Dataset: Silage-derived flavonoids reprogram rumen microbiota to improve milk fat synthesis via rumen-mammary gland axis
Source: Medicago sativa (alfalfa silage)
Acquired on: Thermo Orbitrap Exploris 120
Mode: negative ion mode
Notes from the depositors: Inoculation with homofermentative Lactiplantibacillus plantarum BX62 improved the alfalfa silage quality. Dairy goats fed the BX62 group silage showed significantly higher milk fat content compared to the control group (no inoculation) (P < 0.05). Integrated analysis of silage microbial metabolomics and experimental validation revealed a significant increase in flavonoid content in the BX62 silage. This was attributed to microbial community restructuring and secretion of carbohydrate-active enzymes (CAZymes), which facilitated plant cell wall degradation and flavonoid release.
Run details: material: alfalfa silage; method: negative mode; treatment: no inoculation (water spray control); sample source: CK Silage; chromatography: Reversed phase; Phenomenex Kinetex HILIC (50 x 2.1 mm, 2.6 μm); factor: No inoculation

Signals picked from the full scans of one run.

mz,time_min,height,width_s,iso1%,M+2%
629.334,5.64,7.8e6,11,35,-
515.263,5.64,4.3e6,9,-,-
82.954,5.64,9.9e5,40,-,-
830.477,5.65,1.2e6,12,-,-
572.478,5.65,1.1e6,3,43,-
511.354,5.65,1.1e6,3,36,29
465.295,5.65,9.5e5,4,25,-
402.299,5.66,2.7e6,3,29,-
625.458,5.66,1.1e6,7,-,-
438.276,5.66,2.1e6,3,26,29
394.258,5.66,1.0e6,6,27,-
609.390,5.67,7.7e6,3,42,32
829.474,5.67,2.5e6,12,-,-
625.266,5.67,2.2e6,7,34,10
194.905,5.67,2.2e6,23,-,-
623.286,5.68,3.4e6,9,40,-
745.287,5.68,3.3e6,9,42,16
657.365,5.68,3.0e6,13,39,10
229.047,5.68,1.7e6,52,-,-
636.410,5.68,1.5e6,3,36,-
879.398,5.68,1.4e6,10,53,-
587.287,5.68,1.2e6,12,-,-
607.350,5.68,1.1e6,17,-,-
633.435,5.68,2.0e6,4,46,11
279.126,5.68,2.0e6,8,12,-
661.397,5.68,9.4e5,22,45,-
527.287,5.70,6.3e6,7,28,5
813.433,5.70,1.3e6,16,56,24
339.325,5.70,1.1e6,5,-,-
639.282,5.70,9.4e5,6,42,-
845.424,5.71,2.9e6,15,52,-
748.473,5.71,2.6e6,5,44,24
787.414,5.71,2.5e6,16,-,-
809.494,5.71,1.6e6,4,52,40
847.436,5.71,1.4e6,16,-,-
811.418,5.71,1.3e6,9,49,-
819.412,5.71,1.2e6,17,62,-
786.406,5.73,4.4e6,17,-,-
161.913,5.74,1.9e6,16,-,-
200.858,5.74,2.6e6,12,-,-
258.900,5.74,1.0e6,11,-,-
216.853,5.75,1.8e6,10,-,-
158.939,5.75,9.5e5,9,-,-
641.454,5.76,1.1e6,5,44,34
158.966,5.76,9.8e5,14,-,-
429.227,5.77,1.3e6,7,28,-
697.478,5.78,2.8e6,9,-,-
467.292,5.78,2.3e6,4,32,32
662.482,5.78,1.2e6,10,24,-
739.526,5.78,1.2e6,7,-,-
156.980,5.79,7.7e6,16,-,-
695.463,5.79,6.5e6,9,-,-
683.463,5.79,6.2e6,10,-,-
671.463,5.79,5.9e6,9,43,-
98.939,5.79,5.7e6,19,-,-
160.973,5.79,4.4e6,16,-,-
693.447,5.79,3.9e6,9,-,-
669.447,5.79,3.5e6,9,34,-
431.315,5.79,3.5e6,5,34,-
102.931,5.79,3.2e6,17,-,-
689.501,5.79,2.0e6,9,19,-
700.498,5.79,1.9e6,9,42,15
710.482,5.79,1.9e6,10,-,-
76.277,5.79,1.7e6,5,-,-
99.925,5.79,1.5e6,18,-,-
114.934,5.79,1.5e6,19,-,-
707.463,5.79,1.2e6,9,46,-
691.432,5.79,1.8e6,8,49,-
297.278,5.80,5.1e6,5,20,-
494.310,5.80,2.0e6,5,32,-
561.427,5.80,1.8e6,5,29,34
638.426,5.80,9.4e5,5,45,-
635.450,5.81,5.2e6,5,39,11
611.406,5.81,4.7e6,5,41,36
136.891,5.81,3.9e6,7,-,-
696.466,5.81,2.8e6,8,-,-
684.466,5.81,2.6e6,8,-,-
473.281,5.81,2.3e6,7,-,-
159.978,5.81,2.3e6,7,-,-
694.451,5.81,1.8e6,9,-,-
698.482,5.81,1.2e6,10,-,-
815.495,5.81,2.2e6,10,53,-
251.095,5.81,1.7e6,38,-,-
525.450,5.81,1.5e6,6,42,-
135.894,5.81,1.4e6,7,-,-
649.458,5.81,1.3e6,8,48,41
248.079,5.82,1.1e6,8,26,-
158.966,5.83,1.1e6,6,-,-
531.294,5.83,9.5e5,7,34,-
588.474,5.83,6.6e6,7,37,33
615.493,5.83,4.0e6,7,37,8
117.928,5.83,3.2e6,18,-,-
379.284,5.85,1.2e6,9,25,-
253.034,5.85,4.1e6,10,-,-
1027.508,5.85,2.7e6,5,63,24
103.003,5.85,2.6e6,8,-,-
719.362,5.85,2.5e6,5,41,-
677.352,5.85,1.3e6,2,-,-
809.393,5.85,1.0e6,2,39,-
925.404,5.87,2.2e6,8,44,17
477.393,5.87,1.8e6,5,34,-
112.985,5.87,1.4e6,12,-,-
673.504,5.87,1.1e6,9,46,-
269.211,5.88,3.3e6,2,13,-
243.195,5.88,2.9e6,3,-,-
390.299,5.88,2.7e6,2,31,-
257.211,5.88,2.4e6,3,17,-
424.284,5.88,1.5e6,2,28,-
490.248,5.88,1.4e6,6,46,-
417.201,5.88,1.3e6,2,50,-
476.251,5.88,1.3e6,2,49,-
909.410,5.88,1.3e6,9,63,-
543.461,5.88,1.3e6,2,-,-
376.284,5.88,1.2e6,2,-,-
553.424,5.88,1.2e6,5,45,-
327.289,5.88,1.0e6,2,-,-
182.988,5.88,9.9e5,8,-,-
160.935,5.89,1.6e6,3,-,-
491.255,5.89,2.6e6,3,60,-
311.222,5.89,1.1e6,5,-,-
712.479,5.90,7.2e6,5,44,13
865.419,5.90,1.7e6,7,-,-
301.034,5.90,1.0e6,7,-,-
309.206,5.90,1.0e6,5,-,-
146.965,5.90,9.7e5,4,-,-
297.242,5.91,6.6e6,7,20,-
591.259,5.91,2.1e6,6,37,-
300.261,5.91,1.7e6,6,-,-
311.294,5.91,1.0e6,5,-,-
612.519,5.92,2.1e6,8,42,12
715.036,5.96,1.8e6,4,23,-
